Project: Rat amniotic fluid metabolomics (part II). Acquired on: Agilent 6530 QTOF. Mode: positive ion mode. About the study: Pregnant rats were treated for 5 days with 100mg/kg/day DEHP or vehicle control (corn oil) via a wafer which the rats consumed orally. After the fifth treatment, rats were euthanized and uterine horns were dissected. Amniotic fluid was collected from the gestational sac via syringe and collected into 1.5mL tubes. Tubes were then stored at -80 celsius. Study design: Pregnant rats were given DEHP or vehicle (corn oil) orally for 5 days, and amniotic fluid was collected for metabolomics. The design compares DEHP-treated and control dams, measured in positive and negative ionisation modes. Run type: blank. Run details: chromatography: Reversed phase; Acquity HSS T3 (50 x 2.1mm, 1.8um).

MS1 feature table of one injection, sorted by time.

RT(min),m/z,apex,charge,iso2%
21.98,572.295,4.7e3,-,-
21.98,274.149,4.6e3,-,-
21.98,299.635,4.6e3,2,-
21.98,301.632,4.5e3,-,-
21.98,582.290,4.0e3,-,-
21.98,333.624,3.6e3,-,-
21.98,262.638,3.4e3,-,-
21.98,302.624,3.3e3,-,-
21.99,303.647,2.1e4,2,-
21.99,531.340,8.2e3,-,-
21.99,195.122,4.5e3,-,-
21.99,380.336,4.0e3,-,-
22.00,524.277,1.8e4,-,-
22.00,363.310,8.7e3,1,-
22.00,201.133,4.6e3,-,-
22.01,282.624,1.6e4,-,-
22.01,548.281,7.9e3,-,-
22.01,447.272,4.7e3,1,-
22.01,454.327,4.4e3,-,-
22.01,331.225,1.9e4,1,-
22.01,145.955,1.5e4,-,-
22.01,140.994,1.2e4,-,-
22.01,508.340,6.6e3,-,-
22.01,319.226,5.2e3,-,-
22.01,273.649,3.8e3,-,-
22.01,382.272,3.4e3,-,-
22.02,424.363,1.3e4,1,-
22.02,99.970,1.3e4,-,-
22.02,239.149,8.9e3,-,-
22.02,101.965,5.2e3,-,-
22.02,168.984,4.8e3,-,-
22.02,97.969,4.4e3,-,-
22.03,223.146,2.0e4,2,-
22.03,407.336,1.9e4,1,-
22.03,305.245,1.5e4,-,-
22.03,439.321,7.0e3,-,-
22.03,461.319,3.7e3,-,-
22.04,306.175,2.3e4,-,-
22.04,281.247,2.1e4,1,-
22.04,535.316,2.0e4,1,14
